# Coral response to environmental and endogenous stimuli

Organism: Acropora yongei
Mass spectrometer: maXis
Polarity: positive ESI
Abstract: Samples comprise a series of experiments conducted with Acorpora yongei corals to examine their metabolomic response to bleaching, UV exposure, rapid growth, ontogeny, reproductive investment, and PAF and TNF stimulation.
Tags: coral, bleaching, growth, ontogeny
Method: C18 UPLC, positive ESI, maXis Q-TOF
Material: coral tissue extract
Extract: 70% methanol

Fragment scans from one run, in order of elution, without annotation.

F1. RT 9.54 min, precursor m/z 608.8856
{"mz": [129.9928, 137.1312, 158.9628, 197.9784, 200.9533, 201.9585, 226.9555, 259.2101, 268.9344, 271.0304, 276.2681, 336.9321, 356.9093, 449.3129, 452.8211, 511.8508, 575.3264, 606.4000],
 "h": [17, 15, 13, 15, 100, 13, 13, 14, 15, 14, 14, 27, 18, 19, 17, 13, 18, 20]}

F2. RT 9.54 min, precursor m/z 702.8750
{"mz": [129.9883, 135.0048, 158.9680, 200.9606, 226.9534, 240.9039, 274.9070, 360.2407, 362.9268, 362.9730, 369.9255, 430.9156, 498.8369, 516.9196, 541.0399, 606.7186, 687.1063, 694.8171],
 "h": [12, 8, 17, 8, 100, 9, 8, 9, 36, 9, 14, 18, 9, 9, 8, 8, 8, 9]}

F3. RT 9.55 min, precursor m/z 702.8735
{"mz": [158.9688, 177.1630, 184.0766, 200.9635, 226.9522, 227.9654, 284.1300, 289.1401, 294.9384, 298.0364, 362.9297, 362.9960, 430.9102, 514.9084, 557.3210, 561.2839, 577.4434, 634.4206],
 "h": [10, 8, 9, 9, 100, 10, 8, 7, 13, 11, 24, 11, 8, 8, 10, 8, 9, 7]}

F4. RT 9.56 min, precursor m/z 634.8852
{"mz": [158.9667, 176.9830, 226.9522, 227.9516, 228.9568, 351.1728, 362.9286, 431.8365, 434.9189, 446.9077, 492.3732, 492.7222, 500.8483, 544.8009, 598.4239, 613.7590, 633.1230, 633.3683],
 "h": [9, 8, 100, 16, 9, 8, 11, 9, 9, 8, 9, 8, 7, 8, 8, 8, 8, 8]}

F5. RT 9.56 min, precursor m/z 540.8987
{"mz": [129.9884, 132.9685, 132.9984, 135.0097, 158.9679, 200.9541, 226.9540, 243.9468, 265.1005, 270.9817, 336.9377, 371.1977, 420.8609, 427.1595, 488.8424, 496.2803, 539.3057, 539.3429],
 "h": [10, 14, 11, 12, 10, 100, 27, 17, 12, 13, 8, 10, 11, 8, 10, 12, 10, 10]}

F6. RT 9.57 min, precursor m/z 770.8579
{"mz": [107.9680, 158.9668, 184.0743, 226.9549, 227.9161, 294.9394, 314.1842, 362.9301, 422.2625, 430.8280, 430.9234, 430.9643, 471.3355, 608.7697, 638.9601, 710.4745, 767.4654, 767.9744],
 "h": [21, 26, 49, 100, 17, 64, 22, 58, 16, 17, 30, 17, 16, 17, 16, 16, 16, 26]}

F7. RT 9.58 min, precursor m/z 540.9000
{"mz": [90.9753, 135.0040, 158.9655, 197.9782, 200.8898, 200.9531, 216.9406, 226.9571, 266.9859, 268.8459, 357.1533, 371.1855, 374.8408, 406.1824, 455.3438, 523.2775, 537.3192, 539.3318],
 "h": [9, 22, 18, 15, 8, 100, 8, 16, 9, 10, 10, 11, 11, 8, 9, 8, 11, 8]}

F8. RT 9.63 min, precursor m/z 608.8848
{"mz": [118.0505, 123.0496, 135.0015, 200.9537, 201.9557, 226.9523, 270.9799, 336.9219, 340.2094, 404.9045, 430.8484, 464.8337, 467.3773, 524.8637, 532.4090, 557.4711, 572.8422, 605.3566],
 "h": [9, 10, 37, 100, 11, 31, 22, 17, 10, 18, 10, 10, 10, 9, 12, 9, 9, 12]}

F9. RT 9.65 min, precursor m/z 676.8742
{"mz": [135.0118, 177.0915, 200.9532, 226.9539, 252.8796, 268.9326, 270.9778, 272.0241, 336.9299, 404.9122, 414.1917, 446.8924, 475.8438, 496.8078, 534.0128, 578.8308, 615.4608, 630.4715],
 "h": [14, 18, 100, 32, 19, 15, 26, 14, 25, 39, 13, 13, 18, 13, 16, 14, 14, 13]}

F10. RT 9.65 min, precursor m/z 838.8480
{"mz": [135.0002, 226.9537, 294.9342, 327.9767, 341.1791, 362.9282, 430.9176, 432.9247, 476.8776, 498.9073, 516.9288, 524.8865, 544.7728, 566.8780, 568.8956, 590.7515, 746.7751, 771.4928],
 "h": [18, 62, 27, 16, 17, 100, 58, 27, 24, 19, 22, 19, 26, 27, 23, 16, 22, 22]}

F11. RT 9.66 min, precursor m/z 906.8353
{"mz": [158.9628, 226.9511, 270.9748, 362.9286, 430.9122, 441.2857, 498.8995, 566.8928, 566.9005, 568.8624, 573.8381, 624.8449, 636.8588, 667.8118, 702.8561, 768.5659, 816.7919, 894.0112],
 "h": [27, 26, 12, 48, 100, 12, 32, 16, 30, 12, 14, 11, 13, 10, 11, 11, 10, 14]}

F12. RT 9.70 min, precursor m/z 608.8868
{"mz": [116.0715, 135.0022, 193.1218, 197.9808, 200.9539, 201.9516, 221.1078, 222.1804, 226.9584, 227.9515, 251.1445, 265.9733, 270.9776, 336.9254, 378.9125, 417.1852, 533.4093, 564.6964],
 "h": [9, 15, 8, 10, 100, 8, 8, 8, 17, 9, 8, 9, 26, 10, 10, 9, 8, 8]}

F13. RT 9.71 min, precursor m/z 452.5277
{"mz": [158.9675, 189.0175, 200.9517, 214.2637, 222.1537, 230.0686, 231.1324, 237.1098, 242.2798, 263.1656, 268.0859, 319.1590, 337.9621, 384.1720, 385.7925, 399.7183, 413.2708, 419.7540],
 "h": [73, 56, 52, 77, 62, 100, 73, 45, 52, 78, 80, 83, 42, 47, 34, 80, 50, 73]}

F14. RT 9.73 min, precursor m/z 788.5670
{"mz": [58.9143, 158.9640, 174.9551, 200.9518, 226.9505, 227.9546, 270.9853, 294.9448, 295.1226, 367.2885, 378.9192, 381.8237, 382.9873, 448.9579, 602.8756, 607.7916, 624.8661, 731.4995],
 "h": [16, 14, 16, 26, 100, 17, 22, 26, 15, 15, 32, 17, 16, 15, 15, 18, 15, 15]}

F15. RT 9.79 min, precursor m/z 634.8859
{"mz": [135.0098, 158.9652, 200.9471, 209.1511, 226.9542, 226.9921, 227.9526, 276.9442, 278.1875, 294.9369, 297.9581, 318.0026, 362.9266, 364.9272, 430.9142, 432.9714, 484.5759, 524.8515],
 "h": [13, 14, 9, 11, 100, 10, 10, 10, 13, 31, 10, 13, 67, 11, 62, 10, 12, 13]}

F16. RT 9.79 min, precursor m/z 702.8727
{"mz": [158.9678, 174.9533, 179.1157, 226.9523, 227.9571, 228.0007, 294.9432, 295.0726, 336.9256, 350.2009, 360.2039, 362.9301, 363.9529, 375.9335, 414.7763, 559.5374, 637.4432, 700.6385],
 "h": [16, 7, 9, 100, 12, 7, 23, 7, 8, 7, 8, 27, 10, 8, 7, 9, 8, 8]}

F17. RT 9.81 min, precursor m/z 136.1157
{"mz": [91.0573, 92.0645, 105.0721, 106.0680, 107.0720, 120.0828, 121.0903, 122.0940, 123.0962, 134.0974, 136.1132],
 "h": [6, 4, 8, 35, 10, 36, 100, 18, 4, 26, 31]}

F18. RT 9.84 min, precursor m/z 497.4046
{"mz": [141.1475, 156.9342, 158.9655, 159.9670, 226.9541, 230.9311, 237.1161, 274.9165, 330.8948, 371.2479, 410.8362, 453.3246, 455.3150, 479.3791, 493.9235, 494.5385, 494.5828, 495.5791],
 "h": [12, 15, 100, 12, 75, 10, 10, 11, 11, 10, 14, 10, 11, 11, 10, 10, 15, 19]}

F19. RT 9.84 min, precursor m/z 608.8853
{"mz": [135.1203, 158.9671, 167.0572, 184.8953, 195.0989, 200.9530, 226.9522, 227.9547, 268.9373, 270.9757, 271.0530, 310.9367, 333.2630, 336.9270, 434.8766, 566.3533, 605.3314, 605.4097],
 "h": [11, 25, 12, 12, 10, 100, 20, 12, 9, 20, 9, 10, 9, 13, 9, 10, 9, 9]}

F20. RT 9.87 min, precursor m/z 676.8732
{"mz": [129.9837, 175.0342, 197.9783, 200.9533, 226.9508, 268.9431, 270.9780, 271.9845, 279.1233, 284.8916, 294.9417, 336.9251, 336.9629, 337.9480, 366.9229, 466.8479, 489.9027, 556.8787],
 "h": [15, 13, 13, 100, 26, 14, 33, 15, 16, 15, 15, 50, 14, 17, 13, 14, 13, 16]}

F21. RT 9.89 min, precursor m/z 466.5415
{"mz": [123.9433, 140.1471, 151.1452, 158.9629, 197.1423, 222.9204, 226.9494, 265.9600, 277.1458, 306.0990, 333.2021, 342.8320, 343.1416, 401.2530, 429.3218, 452.8217, 456.8155, 464.5425],
 "h": [100, 69, 91, 88, 91, 64, 84, 93, 84, 93, 91, 100, 67, 67, 71, 97, 71, 88]}

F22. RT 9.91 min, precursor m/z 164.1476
{"mz": [94.0671, 95.0774, 120.0845, 121.0910, 132.0778, 133.0872, 134.0774, 134.0988, 135.1062, 136.1092, 137.1154, 148.1154, 149.1231, 150.0929, 150.1270, 164.1465],
 "h": [15, 6, 44, 14, 15, 12, 15, 100, 88, 11, 13, 19, 38, 8, 10, 23]}

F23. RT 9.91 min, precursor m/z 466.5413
{"mz": [107.9684, 108.1007, 132.9850, 200.9529, 214.2519, 226.9484, 232.9254, 242.2831, 242.8454, 262.9380, 322.8728, 350.2459, 357.1438, 371.2180, 414.8456, 464.2879, 464.5309, 466.5377],
 "h": [4, 5, 4, 3, 4, 7, 4, 12, 3, 3, 3, 4, 3, 3, 3, 3, 3, 100]}

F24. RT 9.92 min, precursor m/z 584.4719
{"mz": [158.9634, 174.9553, 177.0047, 200.9536, 226.9527, 242.9515, 243.9507, 244.9856, 265.9672, 295.1857, 350.0783, 362.9478, 367.2333, 420.9562, 451.2826, 582.3766, 582.8859, 584.4666],
 "h": [13, 25, 11, 11, 35, 13, 12, 25, 11, 11, 13, 11, 15, 13, 12, 11, 15, 100]}

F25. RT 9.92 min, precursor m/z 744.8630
{"mz": [135.0100, 158.9639, 175.1404, 184.0907, 200.9520, 201.9726, 226.9557, 227.9498, 265.9704, 268.9550, 270.9808, 336.9295, 353.1010, 362.9175, 404.9211, 573.8736, 657.8334, 676.5029],
 "h": [19, 18, 15, 17, 62, 22, 25, 17, 24, 17, 18, 100, 16, 15, 25, 17, 19, 15]}

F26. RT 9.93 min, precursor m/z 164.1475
{"mz": [91.0553, 94.0824, 118.0637, 119.0757, 120.0818, 121.0891, 122.0936, 132.0830, 133.0949, 134.0977, 135.1055, 136.1092, 138.0910, 146.1002, 148.1115, 149.1217, 149.9829, 164.1457],
 "h": [34, 13, 19, 15, 20, 16, 20, 14, 14, 97, 100, 33, 14, 15, 13, 28, 12, 65]}

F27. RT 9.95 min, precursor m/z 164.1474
{"mz": [94.0658, 103.0520, 104.0524, 105.0576, 106.0698, 115.0619, 116.0653, 117.0730, 119.0733, 120.0816, 121.0886, 133.0901, 134.0988, 135.1061, 136.1088, 148.1177, 149.1213, 164.1472],
 "h": [10, 10, 11, 11, 12, 11, 10, 9, 10, 30, 29, 13, 86, 100, 16, 11, 13, 20]}

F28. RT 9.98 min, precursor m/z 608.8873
{"mz": [135.0005, 158.9656, 200.9544, 201.9611, 226.9541, 228.9572, 242.9908, 268.9350, 270.9772, 283.2622, 308.2654, 321.1795, 336.9347, 344.9729, 404.9294, 410.9345, 540.2928, 606.3671],
 "h": [10, 8, 100, 11, 24, 9, 10, 8, 9, 10, 8, 9, 14, 10, 9, 10, 9, 10]}

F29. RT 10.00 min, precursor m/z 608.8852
{"mz": [129.9862, 200.9540, 201.9580, 226.9510, 268.9413, 268.9740, 270.9791, 333.9510, 336.9277, 362.9205, 366.9047, 404.9174, 473.3602, 474.3046, 474.9463, 522.3326, 540.9066, 543.2465],
 "h": [9, 73, 10, 44, 9, 11, 39, 9, 100, 10, 11, 30, 9, 10, 10, 11, 10, 11]}

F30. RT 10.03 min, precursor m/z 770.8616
{"mz": [135.0050, 174.9421, 184.0735, 185.0756, 200.9502, 226.9525, 236.9723, 294.9401, 362.9274, 414.2926, 430.9146, 432.9435, 498.8932, 558.2744, 603.4774, 630.2711, 632.6915, 768.5642],
 "h": [9, 11, 74, 13, 10, 100, 10, 15, 58, 9, 26, 9, 12, 12, 10, 9, 9, 23]}

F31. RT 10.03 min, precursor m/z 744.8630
{"mz": [135.0024, 150.9786, 158.9643, 184.0733, 200.9545, 200.9971, 226.9515, 265.9627, 270.9798, 294.9411, 333.9465, 336.9272, 404.9151, 405.9350, 472.8989, 540.8821, 581.9467, 624.8329],
 "h": [21, 15, 30, 15, 52, 17, 31, 17, 13, 13, 15, 100, 45, 17, 17, 22, 14, 13]}

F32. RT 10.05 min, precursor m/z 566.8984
{"mz": [140.9702, 158.9654, 160.9661, 226.9535, 227.9544, 235.1283, 244.9873, 262.2206, 265.9787, 270.9808, 297.2220, 315.1931, 368.8960, 390.8713, 430.9014, 501.3105, 535.8576, 565.3390],
 "h": [6, 47, 5, 100, 7, 8, 5, 8, 6, 6, 6, 6, 6, 5, 6, 6, 7, 6]}

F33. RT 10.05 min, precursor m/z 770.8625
{"mz": [137.0588, 158.9625, 184.0744, 226.9527, 227.9506, 294.9401, 306.9587, 310.9219, 362.8397, 362.9249, 363.9276, 430.9143, 432.9280, 504.9531, 526.8936, 692.8240, 699.3716, 768.5662],
 "h": [8, 8, 100, 79, 7, 21, 10, 7, 9, 65, 15, 27, 9, 7, 10, 9, 7, 8]}

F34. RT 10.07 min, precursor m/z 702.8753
{"mz": [158.9652, 159.9677, 197.9864, 226.9527, 227.9551, 235.1740, 294.9419, 362.8775, 362.9257, 363.9283, 373.1893, 430.9201, 447.9168, 467.5398, 477.0417, 502.8175, 643.4879, 670.9305],
 "h": [35, 9, 7, 100, 14, 8, 17, 7, 9, 6, 6, 6, 7, 7, 8, 6, 8, 10]}

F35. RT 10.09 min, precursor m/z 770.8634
{"mz": [158.9629, 184.0762, 185.0815, 200.9547, 226.9532, 227.9590, 228.9550, 293.1397, 294.9406, 336.9132, 362.9280, 369.8983, 430.9107, 432.9074, 456.9292, 498.9069, 568.8093, 768.5828],
 "h": [15, 69, 13, 18, 100, 21, 10, 10, 22, 8, 43, 10, 40, 9, 8, 17, 9, 10]}

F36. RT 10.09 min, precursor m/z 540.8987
{"mz": [135.0065, 135.0324, 158.9711, 200.9523, 238.0487, 270.9733, 279.1564, 283.3048, 336.8584, 343.1960, 344.2660, 353.2114, 357.1458, 434.9305, 471.2611, 475.3179, 538.6024, 538.6440],
 "h": [7, 7, 10, 100, 8, 10, 12, 8, 7, 7, 9, 9, 9, 7, 9, 8, 9, 8]}

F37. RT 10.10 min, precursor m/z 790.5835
{"mz": [135.0000, 158.9676, 184.0753, 226.9544, 243.9417, 270.9792, 354.2182, 378.9167, 437.8198, 447.8984, 448.9159, 585.5237, 607.5086, 729.4802, 731.5045, 732.4912, 733.4930, 788.5632],
 "h": [20, 27, 27, 100, 16, 15, 14, 22, 14, 20, 16, 15, 23, 18, 26, 19, 17, 24]}

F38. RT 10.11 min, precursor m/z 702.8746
{"mz": [158.9651, 165.0903, 184.0752, 226.9532, 227.9601, 227.9798, 228.9550, 238.9279, 243.9435, 294.9402, 320.8756, 339.1419, 362.9298, 363.9138, 364.9396, 430.9097, 454.8518, 633.8437],
 "h": [25, 6, 5, 100, 9, 6, 5, 6, 6, 13, 5, 6, 27, 9, 6, 8, 6, 6]}

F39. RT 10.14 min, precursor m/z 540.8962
{"mz": [90.9790, 129.9881, 135.0046, 158.9630, 174.9420, 198.9566, 200.7629, 200.9536, 201.9481, 226.9553, 232.1594, 270.9862, 360.8485, 483.2255, 489.8319, 522.5857, 538.2975, 538.5746],
 "h": [11, 11, 27, 10, 9, 11, 9, 100, 15, 19, 10, 9, 12, 10, 13, 10, 11, 9]}

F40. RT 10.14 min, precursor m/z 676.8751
{"mz": [135.0075, 158.9640, 189.1080, 200.9534, 226.9532, 235.1314, 270.9816, 310.9372, 336.9263, 341.1970, 403.3516, 404.9103, 406.9469, 466.5327, 472.9006, 482.1935, 482.8056, 525.3463],
 "h": [47, 14, 18, 100, 30, 18, 22, 15, 45, 16, 17, 29, 15, 15, 17, 15, 18, 16]}

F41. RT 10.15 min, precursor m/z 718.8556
{"mz": [107.0887, 200.9545, 201.1719, 226.9527, 242.9289, 243.9369, 244.9825, 272.9205, 310.9301, 313.9719, 354.9152, 359.2599, 362.9396, 367.2200, 488.8590, 495.0254, 581.4855, 586.4946],
 "h": [16, 20, 20, 100, 17, 19, 17, 15, 27, 16, 15, 27, 25, 17, 22, 15, 17, 17]}

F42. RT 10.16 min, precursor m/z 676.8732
{"mz": [123.1134, 132.9935, 135.0526, 158.9630, 200.9538, 201.9517, 216.9288, 226.9533, 265.9606, 270.9776, 284.8947, 336.9242, 378.9514, 401.9259, 406.9449, 472.9057, 588.4550, 674.4252],
 "h": [17, 15, 16, 18, 100, 13, 11, 37, 11, 13, 13, 27, 13, 13, 17, 13, 15, 12]}

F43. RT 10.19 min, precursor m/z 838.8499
{"mz": [158.9647, 165.0953, 173.0834, 184.0763, 226.9533, 270.9778, 294.9344, 362.9253, 362.9709, 363.9326, 430.9142, 431.9218, 456.8315, 498.8897, 498.8987, 632.4863, 681.7899, 702.8765],
 "h": [10, 10, 10, 20, 69, 11, 33, 28, 16, 16, 100, 19, 11, 17, 13, 12, 17, 11]}

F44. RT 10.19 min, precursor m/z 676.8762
{"mz": [158.9618, 200.9536, 216.9377, 226.9532, 268.9371, 270.9800, 299.2948, 336.9311, 362.9262, 389.2916, 404.9137, 471.3394, 475.1316, 477.1248, 488.8813, 629.7515, 673.3873, 675.1288],
 "h": [20, 100, 12, 43, 18, 30, 12, 33, 15, 13, 28, 11, 12, 13, 13, 13, 12, 13]}

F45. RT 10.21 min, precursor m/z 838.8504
{"mz": [158.9676, 175.1344, 196.0677, 216.9188, 226.9515, 265.9661, 294.9390, 362.9256, 430.9136, 431.9178, 432.9153, 488.8596, 491.9622, 498.9103, 566.3729, 638.8558, 645.5009, 761.8329],
 "h": [12, 11, 11, 12, 32, 9, 12, 52, 100, 15, 16, 10, 9, 16, 10, 10, 9, 10]}

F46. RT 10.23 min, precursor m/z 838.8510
{"mz": [135.0013, 146.9877, 158.9673, 177.0914, 226.9524, 280.9985, 300.9016, 331.1124, 362.9275, 363.9139, 411.1998, 430.9160, 431.9141, 498.9124, 531.1010, 546.8276, 588.5428, 598.8130],
 "h": [12, 12, 14, 13, 55, 12, 12, 13, 45, 12, 12, 100, 18, 26, 13, 13, 12, 14]}

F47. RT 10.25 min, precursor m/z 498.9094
{"mz": [90.9792, 123.0409, 158.9655, 159.9681, 184.8929, 226.9520, 228.9568, 230.9395, 298.9145, 301.0053, 382.8285, 409.2532, 453.2916, 457.1811, 463.7833, 472.4466, 496.2847, 496.3275],
 "h": [7, 6, 100, 6, 7, 49, 6, 6, 6, 7, 7, 5, 7, 7, 7, 5, 10, 10]}

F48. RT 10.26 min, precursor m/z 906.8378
{"mz": [158.9670, 200.9522, 201.1131, 226.9514, 270.9716, 270.9945, 276.9336, 362.9278, 363.9349, 430.9166, 431.9183, 433.9855, 498.9073, 566.9017, 647.5711, 681.4999, 769.6149, 824.6772],
 "h": [32, 16, 15, 84, 24, 16, 17, 38, 17, 100, 38, 17, 21, 15, 15, 16, 16, 15]}

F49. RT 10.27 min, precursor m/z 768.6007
{"mz": [90.9811, 135.0142, 158.9662, 184.0734, 226.9526, 251.1263, 265.9684, 294.9403, 362.9260, 362.9770, 430.9133, 498.9010, 520.3690, 707.4911, 731.5123, 766.4656, 766.5262, 768.5958],
 "h": [17, 9, 18, 80, 100, 10, 11, 11, 63, 9, 32, 15, 10, 10, 11, 9, 18, 15]}

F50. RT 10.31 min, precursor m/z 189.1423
{"mz": [106.9053, 107.0905, 119.0763, 121.0945, 131.0564, 134.0967, 135.0985, 149.1215, 159.0375, 159.0933, 173.1080, 174.1283, 175.1350],
 "h": [9, 15, 16, 17, 13, 100, 11, 29, 10, 32, 13, 15, 13]}

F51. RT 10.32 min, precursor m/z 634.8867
{"mz": [135.0023, 158.9664, 226.9523, 227.9558, 287.9562, 294.9411, 336.9254, 362.8524, 362.9292, 368.8615, 397.2395, 409.2724, 413.1465, 434.8965, 439.2115, 466.5593, 514.8755, 600.3079],
 "h": [6, 26, 100, 8, 5, 5, 5, 5, 12, 6, 6, 6, 5, 5, 5, 6, 6, 5]}

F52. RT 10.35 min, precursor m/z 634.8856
{"mz": [123.1225, 129.9883, 158.9654, 200.9505, 216.9173, 226.9519, 227.9582, 228.9536, 294.9386, 362.9137, 413.2484, 430.9185, 445.2009, 488.2306, 533.4150, 560.2750, 616.9031],
 "h": [5, 6, 21, 5, 5, 100, 6, 5, 12, 7, 5, 8, 4, 4, 5, 5, 5]}

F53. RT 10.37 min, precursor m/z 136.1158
{"mz": [91.0570, 93.0772, 94.0687, 95.0614, 104.0605, 104.0990, 106.0666, 115.0598, 117.0557, 117.0794, 120.0831, 121.0903, 122.0916, 124.0760, 134.0975, 136.1136],
 "h": [4, 5, 6, 4, 4, 4, 25, 4, 9, 6, 39, 100, 19, 4, 18, 18]}

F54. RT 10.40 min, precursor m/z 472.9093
{"mz": [90.9791, 135.0033, 158.9641, 171.1409, 197.9643, 200.9522, 202.9628, 224.8794, 226.9504, 265.9654, 268.9413, 269.9403, 270.9768, 290.1592, 308.9066, 343.2404, 471.2830, 471.3256],
 "h": [9, 50, 17, 10, 12, 100, 16, 13, 17, 14, 9, 12, 19, 9, 13, 13, 11, 10]}

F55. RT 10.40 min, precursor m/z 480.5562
{"mz": [107.9658, 112.0463, 145.0997, 158.9652, 217.9472, 235.1743, 242.2864, 251.1228, 256.2642, 275.0322, 277.1286, 308.8972, 340.8811, 343.2257, 345.2454, 441.2956, 478.3080, 478.5407],
 "h": [71, 81, 59, 68, 62, 78, 72, 51, 57, 86, 55, 57, 64, 55, 62, 71, 61, 100]}

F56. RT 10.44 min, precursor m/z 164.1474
{"mz": [78.1029, 104.0564, 107.0744, 118.0656, 120.0831, 121.0885, 132.0818, 133.0923, 134.0985, 135.1056, 136.0798, 136.1091, 137.9036, 143.0740, 148.1135, 149.0894, 149.1233, 164.1490],
 "h": [18, 13, 18, 10, 18, 12, 14, 9, 100, 79, 10, 13, 10, 9, 32, 11, 25, 12]}

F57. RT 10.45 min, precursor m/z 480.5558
{"mz": [140.9633, 158.9677, 190.9215, 226.9464, 230.0630, 230.9241, 235.1408, 240.9161, 249.0143, 256.2547, 256.3057, 270.2791, 270.9680, 298.9163, 379.1069, 478.3517, 478.4779, 478.5432],
 "h": [63, 43, 100, 60, 62, 75, 68, 53, 66, 63, 76, 79, 69, 57, 40, 51, 41, 50]}

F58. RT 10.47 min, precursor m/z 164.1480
{"mz": [91.0552, 93.0716, 106.0647, 107.0766, 107.0910, 119.0756, 120.0836, 124.0873, 132.0820, 133.0776, 134.0977, 135.1061, 136.1056, 137.0568, 137.0801, 148.1157, 149.1208, 164.1482],
 "h": [7, 8, 7, 5, 7, 6, 8, 8, 5, 7, 56, 100, 6, 6, 4, 17, 30, 15]}

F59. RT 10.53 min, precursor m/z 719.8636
{"mz": [158.9641, 200.9574, 226.9506, 242.9433, 243.9369, 294.9325, 310.9239, 336.9295, 340.2564, 359.2642, 362.9261, 378.9108, 380.9505, 420.8517, 424.8622, 448.9325, 573.5176, 674.7816],
 "h": [23, 14, 100, 14, 14, 29, 37, 37, 17, 14, 14, 40, 24, 26, 16, 14, 15, 18]}

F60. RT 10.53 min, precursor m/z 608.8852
{"mz": [200.9535, 226.9509, 233.1182, 243.9397, 270.9748, 277.1777, 329.2599, 362.2784, 363.9318, 378.9044, 386.3357, 469.3354, 504.2997, 542.3120, 576.8771, 606.4177, 606.4521, 607.3247],
 "h": [100, 28, 8, 21, 22, 9, 11, 7, 9, 7, 8, 7, 8, 8, 9, 7, 7, 7]}

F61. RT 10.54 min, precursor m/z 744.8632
{"mz": [135.0049, 158.9663, 200.9530, 226.9493, 227.9663, 270.9785, 336.9258, 338.9284, 404.9097, 456.8348, 467.0962, 472.8893, 472.9040, 472.9173, 480.5470, 540.9040, 612.8499, 741.5771],
 "h": [16, 30, 100, 36, 23, 46, 82, 18, 24, 18, 17, 29, 21, 16, 26, 17, 18, 19]}

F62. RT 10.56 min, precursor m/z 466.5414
{"mz": [129.9887, 135.0024, 158.9677, 197.9755, 242.2817, 243.2849, 249.1462, 299.2879, 310.7538, 311.1363, 327.2272, 329.2427, 353.2677, 357.1422, 375.2225, 376.2988, 408.1986, 419.1189],
 "h": [40, 43, 32, 33, 100, 36, 36, 35, 44, 33, 49, 32, 31, 29, 33, 35, 36, 32]}

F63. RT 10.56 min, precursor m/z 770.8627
{"mz": [90.9791, 150.1288, 158.9630, 167.0676, 184.0753, 200.9511, 226.9529, 273.0259, 274.0034, 294.9430, 296.9925, 362.9262, 363.9312, 392.4471, 430.9124, 505.9110, 670.1636, 703.4567],
 "h": [9, 9, 13, 10, 72, 9, 100, 9, 10, 18, 8, 71, 15, 9, 84, 10, 9, 8]}

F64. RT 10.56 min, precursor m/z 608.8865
{"mz": [129.9882, 134.0169, 135.0054, 158.9673, 200.9536, 201.9576, 202.9572, 226.9524, 243.9496, 251.1701, 266.9926, 267.9690, 270.9807, 271.0139, 336.9312, 337.9334, 404.9122, 539.8043],
 "h": [7, 9, 20, 11, 100, 8, 10, 15, 12, 7, 9, 9, 12, 8, 16, 9, 9, 7]}

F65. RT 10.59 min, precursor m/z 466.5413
{"mz": [129.9906, 130.9931, 150.9323, 151.0986, 158.9636, 179.0700, 197.9701, 200.9748, 214.2613, 226.9556, 249.1559, 301.1399, 302.1388, 309.9933, 330.2513, 406.2151, 406.4638, 466.5360],
 "h": [4, 4, 3, 4, 4, 4, 3, 4, 3, 8, 3, 3, 4, 6, 6, 4, 4, 100]}

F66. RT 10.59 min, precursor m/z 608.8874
{"mz": [90.9792, 127.1137, 135.0087, 158.9663, 166.0507, 200.9537, 202.9584, 226.9525, 231.0665, 270.9792, 300.8672, 324.0671, 336.9298, 361.2122, 362.8177, 400.8900, 525.2195, 576.8838],
 "h": [9, 9, 8, 8, 10, 100, 10, 27, 8, 15, 7, 9, 11, 11, 7, 8, 8, 9]}

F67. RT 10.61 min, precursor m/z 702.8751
{"mz": [158.9665, 226.9521, 227.9520, 228.9518, 232.0688, 294.9414, 298.0156, 298.2424, 299.9530, 362.9264, 400.2247, 430.9142, 434.1221, 436.8631, 447.9304, 467.5408, 503.1221, 633.3930],
 "h": [21, 100, 8, 7, 6, 18, 7, 6, 6, 39, 6, 16, 7, 8, 9, 8, 7, 6]}

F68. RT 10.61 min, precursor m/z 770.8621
{"mz": [132.0087, 158.9606, 184.0737, 213.9438, 226.9533, 294.9385, 298.1462, 298.9302, 311.9972, 336.9307, 362.9255, 363.9332, 364.9055, 430.9164, 446.8864, 462.9306, 549.8942, 574.8539],
 "h": [8, 15, 20, 9, 100, 23, 7, 8, 10, 10, 68, 13, 8, 20, 9, 8, 10, 7]}

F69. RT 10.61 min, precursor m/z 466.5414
{"mz": [129.9878, 130.0586, 132.0315, 135.0141, 158.9634, 216.9203, 242.2972, 264.1259, 266.1414, 276.9268, 279.1601, 374.1942, 386.1883, 421.4651, 463.3032, 464.2332, 464.2775, 464.3136],
 "h": [73, 26, 58, 56, 100, 40, 62, 44, 75, 31, 45, 24, 56, 35, 32, 31, 44, 56]}

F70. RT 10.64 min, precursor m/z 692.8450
{"mz": [135.0066, 158.9666, 200.9526, 216.9218, 218.9247, 226.9532, 242.9249, 244.9889, 250.1839, 270.9843, 284.9079, 286.8991, 294.9262, 352.9010, 378.9634, 434.8934, 614.8235, 689.5076],
 "h": [23, 19, 46, 34, 18, 100, 18, 16, 17, 33, 22, 21, 16, 20, 21, 17, 17, 17]}

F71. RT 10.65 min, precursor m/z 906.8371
{"mz": [158.9607, 226.9531, 227.9561, 294.9402, 362.9279, 366.9113, 430.9131, 431.9174, 474.9624, 498.9043, 498.9654, 511.8954, 533.3318, 566.8867, 567.8954, 567.9318, 637.4961, 773.8264],
 "h": [14, 100, 15, 21, 92, 15, 64, 27, 14, 72, 18, 13, 14, 46, 16, 23, 14, 15]}

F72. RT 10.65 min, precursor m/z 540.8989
{"mz": [90.9810, 135.0014, 158.9636, 174.9631, 177.0992, 183.0598, 192.9230, 200.9534, 202.9486, 226.9490, 242.9435, 268.9406, 269.0875, 270.9794, 378.9168, 382.9642, 538.6395, 539.1940],
 "h": [12, 47, 30, 14, 24, 11, 17, 100, 13, 15, 12, 12, 13, 13, 14, 15, 12, 13]}

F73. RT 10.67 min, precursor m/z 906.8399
{"mz": [106.9693, 158.9656, 226.9538, 263.1286, 294.9435, 357.0442, 362.9257, 430.9124, 431.9204, 432.9206, 498.9024, 500.9063, 508.7212, 566.8862, 634.8757, 693.3167, 806.3644, 872.5930],
 "h": [13, 17, 68, 22, 31, 14, 60, 100, 16, 14, 55, 13, 14, 24, 15, 14, 14, 14]}

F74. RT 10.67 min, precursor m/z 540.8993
{"mz": [90.9780, 128.9555, 129.9883, 135.0034, 139.0417, 145.9615, 158.9663, 200.9530, 202.9865, 228.9593, 268.9503, 270.9816, 302.0242, 330.8730, 334.8597, 485.3890, 520.5450, 539.3138],
 "h": [8, 9, 19, 39, 7, 9, 22, 100, 7, 8, 6, 20, 7, 9, 6, 10, 9, 8]}
